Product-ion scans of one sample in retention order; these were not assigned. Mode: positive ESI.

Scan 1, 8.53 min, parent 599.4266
mz:103.1211 ab:11; mz:175.0897 ab:11; mz:185.1920 ab:11; mz:188.1199 ab:12; mz:261.1108 ab:13; mz:291.2195 ab:13
mz:345.1676 ab:11; mz:355.2174 ab:12; mz:371.2179 ab:20; mz:409.3405 ab:11; mz:411.3595 ab:14; mz:423.3505 ab:16
mz:427.3416 ab:10; mz:581.4965 ab:14; mz:597.4268 ab:11; mz:597.4774 ab:17; mz:597.5408 ab:11; mz:599.4327 ab:100

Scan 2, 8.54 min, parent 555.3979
mz:85.1079 ab:12; mz:89.0599 ab:15; mz:139.0693 ab:9; mz:187.0428 ab:10; mz:193.1080 ab:9; mz:196.1225 ab:10
mz:229.2207 ab:14; mz:239.2153 ab:11; mz:260.2473 ab:11; mz:273.2451 ab:19; mz:284.1534 ab:11; mz:340.2878 ab:10
mz:371.2148 ab:9; mz:393.3565 ab:9; mz:540.3626 ab:11; mz:553.3735 ab:10; mz:553.4493 ab:10; mz:555.4017 ab:100

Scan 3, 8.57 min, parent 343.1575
mz:163.0735 ab:100; mz:163.1092 ab:5; mz:181.1561 ab:6; mz:186.0880 ab:6; mz:232.1080 ab:6; mz:242.0448 ab:9
mz:252.0918 ab:7; mz:265.1703 ab:7; mz:323.2994 ab:6; mz:341.2768 ab:18

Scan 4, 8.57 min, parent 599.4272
mz:84.0857 ab:12; mz:125.0943 ab:11; mz:149.0490 ab:12; mz:185.1859 ab:19; mz:199.1048 ab:13; mz:202.1514 ab:15
mz:203.1460 ab:12; mz:205.2001 ab:15; mz:229.2189 ab:15; mz:299.2618 ab:13; mz:327.1864 ab:17; mz:327.2845 ab:13
mz:423.2787 ab:22; mz:423.3217 ab:20; mz:423.3621 ab:92; mz:424.3699 ab:57; mz:564.4633 ab:12; mz:599.4297 ab:100

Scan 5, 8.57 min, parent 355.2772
mz:183.1189 ab:11; mz:199.0984 ab:10; mz:283.9454 ab:4; mz:331.3163 ab:3; mz:355.2797 ab:100

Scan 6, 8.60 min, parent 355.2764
mz:179.1458 ab:9; mz:179.1732 ab:10; mz:199.1429 ab:8; mz:270.2794 ab:10; mz:279.2332 ab:7; mz:313.8663 ab:3
mz:337.1393 ab:3; mz:353.1776 ab:10; mz:353.2769 ab:6; mz:353.3316 ab:7; mz:355.2756 ab:100

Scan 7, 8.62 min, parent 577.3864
mz:93.0719 ab:9; mz:113.0986 ab:9; mz:146.9740 ab:10; mz:153.0953 ab:9; mz:173.1031 ab:13; mz:275.1633 ab:15
mz:277.2176 ab:11; mz:295.2036 ab:11; mz:295.2345 ab:11; mz:307.1901 ab:8; mz:313.2319 ab:25; mz:337.0835 ab:9
mz:437.2060 ab:11; mz:560.4432 ab:9; mz:574.3779 ab:11; mz:575.3351 ab:10; mz:575.3989 ab:14; mz:577.3819 ab:100

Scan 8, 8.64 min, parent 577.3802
mz:121.0893 ab:8; mz:181.1050 ab:12; mz:189.1050 ab:7; mz:230.1573 ab:8; mz:235.1698 ab:8; mz:251.1933 ab:8
mz:253.1954 ab:8; mz:261.1540 ab:7; mz:295.2296 ab:12; mz:313.2301 ab:32; mz:349.1732 ab:12; mz:365.1190 ab:11
mz:366.1560 ab:7; mz:505.2139 ab:7; mz:560.4877 ab:13; mz:575.3430 ab:8; mz:575.4310 ab:17; mz:577.3856 ab:100

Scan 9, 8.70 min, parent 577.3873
mz:95.0514 ab:12; mz:97.0948 ab:18; mz:98.0993 ab:12; mz:105.0708 ab:14; mz:264.1703 ab:12; mz:275.2174 ab:13
mz:277.1760 ab:11; mz:295.2339 ab:13; mz:313.2411 ab:22; mz:317.1452 ab:17; mz:337.1126 ab:12; mz:338.1132 ab:16
mz:349.1714 ab:16; mz:524.2816 ab:12; mz:574.4041 ab:21; mz:575.3717 ab:18; mz:575.4237 ab:34; mz:577.3866 ab:100

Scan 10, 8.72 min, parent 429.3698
mz:95.0809 ab:28; mz:163.1122 ab:25; mz:165.0927 ab:37; mz:171.1193 ab:22; mz:187.1336 ab:23; mz:189.1226 ab:31
mz:201.1606 ab:32; mz:243.1740 ab:25; mz:269.1333 ab:28; mz:269.1856 ab:25; mz:318.2766 ab:24; mz:392.3932 ab:25
mz:409.3387 ab:91; mz:411.3564 ab:62; mz:412.3284 ab:24; mz:413.3680 ab:25; mz:427.3303 ab:35; mz:427.3625 ab:100

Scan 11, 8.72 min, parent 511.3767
mz:87.0409 ab:30; mz:95.0452 ab:30; mz:98.9759 ab:40; mz:115.0771 ab:30; mz:117.0943 ab:36; mz:131.1043 ab:60
mz:142.9373 ab:31; mz:143.0115 ab:35; mz:149.0576 ab:36; mz:191.1100 ab:33; mz:193.1205 ab:49; mz:209.1166 ab:33
mz:213.1372 ab:39; mz:282.0918 ab:43; mz:369.2292 ab:32; mz:470.3289 ab:34; mz:509.3734 ab:100; mz:509.4153 ab:90

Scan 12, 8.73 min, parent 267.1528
mz:109.1094 ab:16; mz:198.1568 ab:11; mz:209.1127 ab:20; mz:231.1260 ab:11; mz:231.1579 ab:10; mz:240.1951 ab:21
mz:247.2327 ab:17; mz:249.1376 ab:15; mz:251.1972 ab:4; mz:267.1492 ab:100

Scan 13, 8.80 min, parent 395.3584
mz:95.0885 ab:26; mz:111.1126 ab:21; mz:119.0678 ab:20; mz:127.0064 ab:36; mz:131.0892 ab:35; mz:149.0260 ab:25
mz:173.1312 ab:30; mz:185.1325 ab:24; mz:239.2144 ab:21; mz:254.1347 ab:27; mz:263.2339 ab:25; mz:287.2850 ab:22
mz:289.2824 ab:20; mz:303.3152 ab:26; mz:308.3077 ab:24; mz:393.2682 ab:32; mz:393.3011 ab:24; mz:393.3393 ab:100

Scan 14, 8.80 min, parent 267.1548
mz:209.0495 ab:8; mz:249.1138 ab:9; mz:265.1053 ab:17; mz:267.1567 ab:100

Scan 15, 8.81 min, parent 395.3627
mz:105.0679 ab:17; mz:121.0620 ab:22; mz:133.0806 ab:17; mz:137.1340 ab:19; mz:145.1019 ab:16; mz:151.1168 ab:16
mz:157.0910 ab:18; mz:189.1534 ab:16; mz:201.1255 ab:18; mz:226.9528 ab:18; mz:231.2080 ab:23; mz:259.2407 ab:16
mz:263.1645 ab:16; mz:337.1045 ab:16; mz:368.2791 ab:15; mz:375.3475 ab:22; mz:393.2991 ab:18; mz:395.3639 ab:100

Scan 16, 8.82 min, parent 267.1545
mz:151.1028 ab:12; mz:195.1607 ab:14; mz:207.1394 ab:9; mz:211.1159 ab:11; mz:228.2181 ab:11; mz:265.1431 ab:13
mz:267.1564 ab:100

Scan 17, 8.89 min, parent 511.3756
mz:164.1468 ab:13; mz:177.1105 ab:18; mz:187.0394 ab:14; mz:191.0955 ab:20; mz:210.1542 ab:18; mz:227.1643 ab:23
mz:229.2231 ab:19; mz:235.1719 ab:14; mz:256.2613 ab:12; mz:323.2848 ab:17; mz:340.2284 ab:11; mz:369.2726 ab:18
mz:411.2866 ab:14; mz:453.3773 ab:18; mz:492.3419 ab:13; mz:509.2165 ab:13; mz:509.4048 ab:16; mz:511.3757 ab:100

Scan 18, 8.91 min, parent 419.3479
mz:151.0903 ab:6; mz:176.1387 ab:5; mz:178.0973 ab:7; mz:195.1933 ab:5; mz:207.0801 ab:7; mz:217.1739 ab:5
mz:239.1541 ab:9; mz:247.1361 ab:6; mz:279.2005 ab:4; mz:331.2840 ab:7; mz:383.2745 ab:4; mz:383.3672 ab:4
mz:401.3916 ab:4; mz:403.3431 ab:4; mz:413.0999 ab:4; mz:417.2782 ab:11; mz:417.4189 ab:3; mz:419.3470 ab:100

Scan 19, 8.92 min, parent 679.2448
mz:153.0567 ab:8; mz:163.0794 ab:8; mz:165.1002 ab:8; mz:165.1238 ab:11; mz:185.1483 ab:8; mz:323.1867 ab:10
mz:337.0688 ab:11; mz:337.1107 ab:67; mz:338.1228 ab:14; mz:357.1925 ab:9; mz:365.1340 ab:100; mz:366.1295 ab:18
mz:378.2444 ab:10; mz:386.3169 ab:8; mz:663.4511 ab:14; mz:676.5085 ab:9; mz:677.3499 ab:10; mz:677.4875 ab:16

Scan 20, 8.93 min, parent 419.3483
mz:177.1657 ab:8; mz:205.1658 ab:7; mz:212.1434 ab:3; mz:217.1587 ab:10; mz:262.1068 ab:3; mz:265.1263 ab:6
mz:267.1461 ab:2; mz:275.9128 ab:2; mz:281.1838 ab:5; mz:331.2955 ab:6; mz:341.8542 ab:8; mz:399.3075 ab:3
mz:399.3627 ab:5; mz:402.2841 ab:6; mz:403.3815 ab:6; mz:417.2598 ab:2; mz:419.3430 ab:100

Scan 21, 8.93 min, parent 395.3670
mz:91.0490 ab:16; mz:123.1180 ab:21; mz:137.1297 ab:16; mz:145.0898 ab:21; mz:151.1273 ab:20; mz:171.1185 ab:19
mz:216.1723 ab:20; mz:243.2079 ab:17; mz:247.2460 ab:17; mz:251.1836 ab:17; mz:309.2793 ab:27; mz:309.3160 ab:41
mz:337.0463 ab:19; mz:337.1018 ab:38; mz:338.3436 ab:17; mz:345.3610 ab:23; mz:375.3723 ab:17; mz:395.3696 ab:100

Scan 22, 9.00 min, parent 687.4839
mz:87.0490 ab:18; mz:117.0916 ab:17; mz:157.1220 ab:20; mz:175.1131 ab:18; mz:227.2002 ab:58; mz:233.1705 ab:37
mz:249.0827 ab:19; mz:273.2069 ab:20; mz:293.1486 ab:18; mz:311.2772 ab:22; mz:405.2102 ab:23; mz:411.3714 ab:18
mz:425.3166 ab:24; mz:493.3732 ab:29; mz:685.2789 ab:21; mz:685.4328 ab:27; mz:685.4894 ab:27; mz:687.4781 ab:100

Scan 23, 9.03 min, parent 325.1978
mz:98.1020 ab:8; mz:121.0880 ab:6; mz:307.1693 ab:7; mz:323.1183 ab:6; mz:323.2470 ab:10; mz:325.1950 ab:100

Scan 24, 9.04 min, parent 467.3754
mz:98.9870 ab:13; mz:124.0932 ab:18; mz:133.0979 ab:12; mz:177.1118 ab:11; mz:183.0623 ab:12; mz:186.1904 ab:11
mz:187.0195 ab:13; mz:199.1661 ab:13; mz:231.1308 ab:13; mz:275.2652 ab:11; mz:283.1533 ab:20; mz:283.1848 ab:11
mz:285.1825 ab:11; mz:392.2553 ab:11; mz:407.1530 ab:18; mz:465.3553 ab:13; mz:465.4423 ab:11; mz:467.3723 ab:100

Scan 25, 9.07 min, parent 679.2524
mz:175.1314 ab:7; mz:251.0210 ab:6; mz:295.1352 ab:7; mz:325.2699 ab:7; mz:337.0847 ab:22; mz:337.1107 ab:31
mz:338.0691 ab:7; mz:338.1207 ab:17; mz:364.8570 ab:6; mz:365.0660 ab:6; mz:365.1389 ab:100; mz:366.1327 ab:19
mz:397.3553 ab:6; mz:475.1669 ab:7; mz:645.4553 ab:12; mz:660.4583 ab:7; mz:677.4166 ab:6; mz:677.4578 ab:9

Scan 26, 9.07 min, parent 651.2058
mz:171.1090 ab:7; mz:227.1968 ab:27; mz:228.2066 ab:9; mz:229.2118 ab:6; mz:255.2377 ab:7; mz:264.2604 ab:7
mz:280.2555 ab:7; mz:307.2643 ab:7; mz:337.0529 ab:18; mz:337.1017 ab:100; mz:338.1037 ab:24; mz:339.0941 ab:7
mz:353.2672 ab:7; mz:411.3347 ab:6; mz:425.3771 ab:7; mz:481.2275 ab:7; mz:569.5363 ab:6; mz:649.4877 ab:12

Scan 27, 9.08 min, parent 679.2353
mz:95.0497 ab:6; mz:115.1159 ab:6; mz:189.1287 ab:8; mz:221.0882 ab:6; mz:227.1805 ab:6; mz:230.1935 ab:6
mz:247.1735 ab:6; mz:267.1543 ab:7; mz:319.1592 ab:5; mz:337.1060 ab:43; mz:338.1093 ab:10; mz:365.1306 ab:100
mz:366.1469 ab:32; mz:367.1655 ab:6; mz:377.2259 ab:8; mz:393.2635 ab:8; mz:399.2158 ab:5; mz:677.4868 ab:8

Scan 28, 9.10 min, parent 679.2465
mz:189.0883 ab:6; mz:196.1087 ab:5; mz:197.1199 ab:7; mz:232.2030 ab:6; mz:335.1857 ab:5; mz:337.0984 ab:53
mz:338.1009 ab:7; mz:365.1329 ab:100; mz:366.1085 ab:12; mz:366.1354 ab:18; mz:367.1423 ab:6; mz:377.2185 ab:6
mz:411.3664 ab:9; mz:420.2793 ab:6; mz:538.4380 ab:5; mz:675.4408 ab:6; mz:676.4176 ab:7; mz:677.4289 ab:8

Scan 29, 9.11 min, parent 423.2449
mz:93.0693 ab:30; mz:110.0663 ab:31; mz:155.0638 ab:25; mz:180.9853 ab:76; mz:181.1548 ab:22; mz:237.0288 ab:22
mz:237.0575 ab:45; mz:283.1626 ab:42; mz:284.1541 ab:22; mz:293.1085 ab:40; mz:311.1276 ab:34; mz:324.2906 ab:22
mz:349.1192 ab:36; mz:349.1835 ab:41; mz:365.1104 ab:29; mz:404.3703 ab:28; mz:421.3632 ab:53; mz:423.2390 ab:100

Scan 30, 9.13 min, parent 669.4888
mz:139.0988 ab:18; mz:175.1016 ab:18; mz:201.0866 ab:16; mz:201.1558 ab:14; mz:217.0828 ab:14; mz:227.2021 ab:13
mz:243.1811 ab:16; mz:297.2403 ab:16; mz:311.1605 ab:32; mz:313.1929 ab:14; mz:365.0904 ab:19; mz:466.1990 ab:14
mz:609.3740 ab:14; mz:666.4331 ab:13; mz:666.5396 ab:40; mz:667.4335 ab:23; mz:667.5006 ab:21; mz:669.4830 ab:100

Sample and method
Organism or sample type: Homo sapiens
Acquired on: maXis
This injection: extract: 80% methanol; method: reverse phase C18, positive ESI, maXis II; material: skin swab; clinical group: deceased; treatment: decomposition of donor body outdoors
Dataset: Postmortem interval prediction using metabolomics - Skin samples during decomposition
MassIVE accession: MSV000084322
